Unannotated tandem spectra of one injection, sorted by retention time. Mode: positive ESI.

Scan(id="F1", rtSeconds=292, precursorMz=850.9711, msms=[(169.1396, 42), (183.1546, 21), (211.1496, 31), (231.1753, 52), (338.1379, 62), (409.2099, 63), (437.2058, 100), (438.2085, 25), (441.3104, 27), (550.2882, 24)])

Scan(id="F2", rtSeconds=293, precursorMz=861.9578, msms=[(169.1400, 67), (211.1487, 52), (231.1748, 64), (324.2320, 26), (338.1387, 76), (409.2115, 70), (437.2049, 100), (438.2079, 23), (441.3070, 27), (550.2878, 30)])

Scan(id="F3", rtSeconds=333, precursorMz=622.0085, msms=[(331.9561, 18), (393.9716, 26), (413.9756, 23), (415.9727, 18), (455.9852, 29), (475.9930, 28), (477.9886, 45), (540.0070, 100), (541.0099, 14), (558.0150, 33)])

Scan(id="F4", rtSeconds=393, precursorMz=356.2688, msms=[(96.0876, 8), (98.0676, 3), (124.0818, 3), (142.0929, 39), (143.0930, 3), (188.0976, 3), (310.2771, 100), (311.2799, 29), (312.2820, 4)])

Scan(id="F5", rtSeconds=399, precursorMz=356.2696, msms=[(96.0864, 8), (98.0711, 3), (124.0816, 3), (142.0932, 35), (143.0939, 3), (310.2781, 100), (311.2802, 23)])

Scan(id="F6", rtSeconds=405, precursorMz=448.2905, msms=[(107.0547, 4), (135.0724, 6), (188.1122, 4), (216.1071, 10), (234.1163, 46), (235.1193, 6), (262.1123, 8), (402.3009, 100), (403.3070, 28), (404.3062, 5)])

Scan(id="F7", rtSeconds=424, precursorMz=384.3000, msms=[(124.1181, 8), (133.0715, 8), (152.1125, 12), (170.1232, 27), (171.1266, 2), (198.1183, 9), (216.1272, 4), (223.0787, 7), (338.3086, 100), (339.3111, 23)])

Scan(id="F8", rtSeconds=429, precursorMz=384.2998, msms=[(105.0774, 6), (124.1177, 8), (133.0724, 39), (152.1136, 13), (170.1234, 37), (198.1186, 20), (216.1277, 6), (223.0792, 6), (338.3090, 100), (339.3114, 27)])

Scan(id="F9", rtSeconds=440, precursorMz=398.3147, msms=[(98.0666, 3), (128.0777, 5), (138.1344, 15), (144.0731, 3), (166.1281, 5), (184.1386, 30), (212.1343, 5), (230.1434, 3), (352.3237, 100), (353.3263, 23)])

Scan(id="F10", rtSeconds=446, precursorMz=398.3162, msms=[(98.0662, 3), (128.0769, 4), (138.1345, 10), (166.1293, 4), (184.1387, 23), (212.1333, 5), (230.1436, 4), (352.3241, 100), (353.3264, 23), (354.3271, 3)])

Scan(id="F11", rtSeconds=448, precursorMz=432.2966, msms=[(172.1182, 19), (200.1125, 14), (201.1165, 3), (218.1225, 50), (219.1246, 8), (246.1168, 11), (284.2637, 3), (386.3079, 100), (387.3096, 31), (388.3133, 4)])

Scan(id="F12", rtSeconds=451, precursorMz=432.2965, msms=[(120.0874, 3), (172.1170, 16), (200.1122, 13), (218.1224, 48), (219.1265, 9), (246.1174, 10), (264.1258, 5), (386.3078, 100), (387.3097, 28), (388.3135, 4)])

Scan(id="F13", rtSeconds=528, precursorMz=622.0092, msms=[(331.9562, 20), (351.9669, 14), (393.9735, 28), (415.9746, 13), (455.9877, 25), (475.9966, 32), (477.9849, 45), (540.0074, 100), (541.0156, 15), (558.0173, 22)])

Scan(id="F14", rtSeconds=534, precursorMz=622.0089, msms=[(289.9495, 18), (331.9608, 19), (393.9704, 32), (413.9768, 21), (455.9907, 22), (475.9958, 28), (477.9879, 49), (540.0071, 100), (541.0109, 17), (558.0150, 30)])

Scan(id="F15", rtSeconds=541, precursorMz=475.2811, msms=[(147.1235, 3), (251.0511, 93), (252.0528, 6), (307.1123, 100), (308.1137, 15), (363.1741, 66), (364.1770, 12)])

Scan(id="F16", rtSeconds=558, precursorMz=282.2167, msms=[(106.0711, 7), (134.1032, 100), (135.1050, 14), (210.1308, 22), (211.1387, 25), (212.1437, 7)])

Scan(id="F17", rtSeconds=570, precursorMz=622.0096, msms=[(289.9465, 15), (331.9553, 22), (393.9713, 27), (413.9760, 26), (455.9860, 24), (475.9954, 27), (477.9879, 39), (540.0066, 100), (541.0051, 14), (558.0174, 27)])

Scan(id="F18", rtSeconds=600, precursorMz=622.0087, msms=[(331.9624, 31), (393.9734, 22), (413.9841, 20), (415.9692, 26), (455.9875, 21), (475.9918, 37), (477.9879, 38), (540.0063, 100), (541.0087, 15), (558.0161, 33)])

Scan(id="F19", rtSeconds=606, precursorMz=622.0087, msms=[(393.9699, 41), (413.9729, 27), (415.9688, 21), (455.9871, 30), (475.9930, 25), (477.9890, 41), (540.0051, 100), (558.0204, 33), (619.0944, 23), (620.0962, 20)])

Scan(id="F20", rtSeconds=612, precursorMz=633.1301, msms=[(223.0695, 46), (225.0549, 56), (283.0503, 38), (285.0121, 78), (287.0125, 41), (299.0619, 52), (301.0654, 52), (355.0716, 70), (356.0707, 91), (357.0690, 100)])

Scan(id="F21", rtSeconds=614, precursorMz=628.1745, msms=[(223.0672, 43), (225.0473, 37), (267.0031, 21), (281.0535, 26), (285.0129, 37), (299.0645, 39), (355.0718, 100), (356.0714, 37), (357.0699, 19), (359.0315, 18)])

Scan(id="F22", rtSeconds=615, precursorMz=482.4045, msms=[(98.0646, 5), (128.0759, 7), (138.1333, 13), (156.0722, 4), (184.1392, 28), (185.1407, 7), (212.1287, 7), (230.1417, 6), (436.4152, 100), (437.4191, 26)])

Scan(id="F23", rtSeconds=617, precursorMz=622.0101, msms=[(331.9577, 17), (351.9659, 15), (393.9727, 23), (413.9814, 16), (415.9720, 16), (455.9879, 22), (475.9965, 22), (477.9910, 38), (540.0065, 100), (558.0148, 32)])

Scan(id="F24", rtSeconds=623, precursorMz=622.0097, msms=[(331.9532, 19), (351.9629, 15), (393.9725, 25), (413.9753, 26), (415.9691, 18), (455.9852, 24), (475.9952, 19), (477.9872, 41), (540.0072, 100), (558.0132, 36)])

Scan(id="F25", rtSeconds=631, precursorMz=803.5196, msms=[(301.1445, 12), (302.1471, 2), (413.2677, 100), (414.2693, 23), (415.2724, 4)])

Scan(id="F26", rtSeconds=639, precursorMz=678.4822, msms=[(226.2233, 4), (240.2375, 4), (268.2660, 5), (303.3081, 22), (304.3118, 6), (321.3181, 36), (322.3218, 7), (338.3449, 100), (339.3484, 22), (537.4879, 5)])

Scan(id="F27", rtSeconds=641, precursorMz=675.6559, msms=[(149.1390, 4), (254.2544, 3), (282.2829, 3), (303.3071, 21), (304.3087, 6), (321.3178, 37), (322.3210, 8), (338.3447, 100), (339.3481, 21), (537.4862, 5)])

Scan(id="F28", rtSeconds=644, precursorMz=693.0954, msms=[(234.1530, 44), (283.0546, 49), (299.0672, 55), (300.0660, 50), (400.9822, 46), (402.9837, 55), (417.0367, 62), (420.0013, 44), (420.9964, 100), (551.5113, 78)])

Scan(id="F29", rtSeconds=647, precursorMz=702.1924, msms=[(223.0693, 42), (225.0477, 27), (281.0550, 25), (285.0122, 36), (299.0629, 47), (341.0200, 23), (355.0715, 100), (356.0717, 27), (357.0702, 17), (359.0310, 37)])

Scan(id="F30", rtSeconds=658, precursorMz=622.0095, msms=[(331.9561, 20), (351.9678, 17), (393.9714, 43), (413.9739, 31), (415.9729, 15), (455.9853, 39), (475.9940, 23), (477.9862, 52), (540.0063, 100), (558.0156, 40)])

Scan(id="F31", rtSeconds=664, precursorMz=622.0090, msms=[(331.9617, 16), (393.9736, 27), (413.9768, 14), (415.9717, 14), (455.9840, 20), (475.9906, 21), (477.9850, 33), (540.0083, 100), (558.0158, 33), (619.1206, 13)])

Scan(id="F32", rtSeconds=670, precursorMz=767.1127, msms=[(223.0676, 81), (225.0490, 69), (299.0630, 76), (357.0701, 56), (400.9852, 100), (401.9884, 64), (402.9816, 90), (418.9957, 71), (419.9979, 59), (420.9952, 81)])

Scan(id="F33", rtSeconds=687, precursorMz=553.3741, msms=[(263.2008, 6), (312.1739, 4), (313.1832, 100), (314.1845, 17), (315.1829, 5)])

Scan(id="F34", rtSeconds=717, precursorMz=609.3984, msms=[(369.2080, 95), (441.2275, 100), (442.2354, 31)])

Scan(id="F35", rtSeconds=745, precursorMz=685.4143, msms=[(552.3243, 100)])

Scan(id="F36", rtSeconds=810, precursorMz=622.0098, msms=[(289.9482, 15), (331.9581, 20), (351.9628, 13), (393.9731, 24), (413.9757, 19), (455.9863, 22), (475.9950, 21), (477.9863, 46), (540.0060, 100), (558.0166, 34)])

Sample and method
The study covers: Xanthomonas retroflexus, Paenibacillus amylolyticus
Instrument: microTOF LC
Medium: 50% tryptic soy agar
Time: 24 h
Extract: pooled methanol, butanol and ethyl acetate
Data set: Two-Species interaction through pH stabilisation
